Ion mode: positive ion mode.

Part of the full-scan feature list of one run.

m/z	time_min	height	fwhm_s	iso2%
254.937	0.70	2.7e2	4	-
638.841	0.70	1.8e2	3	-
671.789	0.70	1.7e2	3	-
114.993	0.70	1.4e2	4	-
268.943	0.70	1.2e2	3	-
643.819	0.70	7.5e1	3	-
700.733	0.70	7.0e1	3	-
702.749	0.70	6.7e1	3	-
110.005	0.71	7.9e2	4	-
223.983	0.71	4.6e2	3	-
140.964	0.71	3.1e2	5	-
112.011	0.71	2.9e2	4	-
111.013	0.71	2.9e2	3	-
200.971	0.71	2.8e2	4	-
640.838	0.71	2.4e2	3	-
641.832	0.71	1.9e2	3	-
669.790	0.71	1.7e2	3	-
224.986	0.71	1.7e2	3	-
184.960	0.71	1.4e2	4	-
670.789	0.71	1.4e2	4	-
128.025	0.71	1.2e2	5	-
183.963	0.71	1.2e2	4	-
112.974	0.71	1.2e2	5	-
384.907	0.71	1.1e2	3	-
673.786	0.71	1.0e2	2	-
214.911	0.71	9.0e1	5	-
527.859	0.71	6.9e1	3	-
182.961	0.72	3.6e2	4	-
213.913	0.72	3.0e2	4	-
225.983	0.72	1.7e2	3	-
382.914	0.72	1.3e2	4	-
151.038	0.72	1.1e2	5	-
214.916	0.72	1.0e2	3	-
202.970	0.72	9.1e1	3	-
201.974	0.72	8.7e1	4	-
383.911	0.72	8.2e1	4	-
444.810	0.72	8.0e1	4	-
526.726	0.78	4.7e2	3	-
610.680	0.78	1.7e2	3	-
694.632	0.78	1.7e2	4	-
444.773	0.78	1.5e2	3	-
862.533	0.78	1.5e2	3	-
1032.438	0.78	1.3e2	3	-
780.579	0.78	1.2e2	3	-
510.754	0.78	1.1e2	3	-
1200.352	0.78	9.7e1	2	-
290.835	0.79	3.0e3	4	-
274.866	0.79	3.6e2	4	-
442.773	0.79	3.5e2	3	-
528.727	0.79	2.6e2	3	-
626.653	0.79	2.4e2	3	-
878.512	0.79	1.8e2	3	-
964.462	0.79	1.5e2	3	-
796.560	0.79	1.5e2	3	-
190.911	0.79	1.5e2	3	-
700.592	0.79	1.4e2	2	-
880.516	0.79	1.3e2	2	-
696.630	0.79	1.2e2	3	-
948.487	0.79	1.2e2	4	-
1038.412	0.79	1.1e2	2	-
1036.408	0.79	1.0e2	2	-
702.583	0.79	9.5e1	3	-
1034.433	0.79	8.8e1	2	-
1206.305	0.79	8.2e1	2	-
542.696	0.80	1.4e3	4	-
292.838	0.80	1.1e3	3	-
458.744	0.80	1.1e3	3	-
122.926	0.80	1.0e3	4	-
544.695	0.80	7.5e2	3	-
208.882	0.80	6.4e2	3	-
460.743	0.80	5.6e2	3	-
374.793	0.80	2.4e2	3	-
124.928	0.80	2.1e2	3	-
794.559	0.80	2.0e2	2	-
628.652	0.80	1.8e2	2	-
294.836	0.80	1.6e2	2	-
718.565	0.80	1.5e2	4	-
1220.291	0.80	7.2e1	2	-
212.847	0.81	3.4e2	2	-
112.901	0.81	2.5e2	2	-
214.845	0.81	8.1e1	3	-
185.033	0.82	3.4e2	2	-
184.073	0.83	1.3e2	2	-
446.733	0.83	9.7e1	2	-
105.117	0.83	9.6e1	3	-
305.127	0.84	1.1e2	2	-
310.814	0.84	1.0e2	3	-
148.060	0.85	5.2e2	3	-
130.050	0.85	4.2e2	3	-
104.077	0.85	1.3e2	2	-
102.061	0.85	1.2e2	4	-
258.104	0.85	1.0e2	3	-
149.068	0.85	6.9e1	3	-
147.078	0.86	2.6e2	4	-
219.025	0.87	1.3e2	5	-
219.022	0.88	1.3e2	6	-
293.052	0.91	6.2e2	2	-
116.072	0.92	4.2e2	2	-
723.146	0.93	3.3e2	4	-
1066.218	0.93	6.8e1	4	-
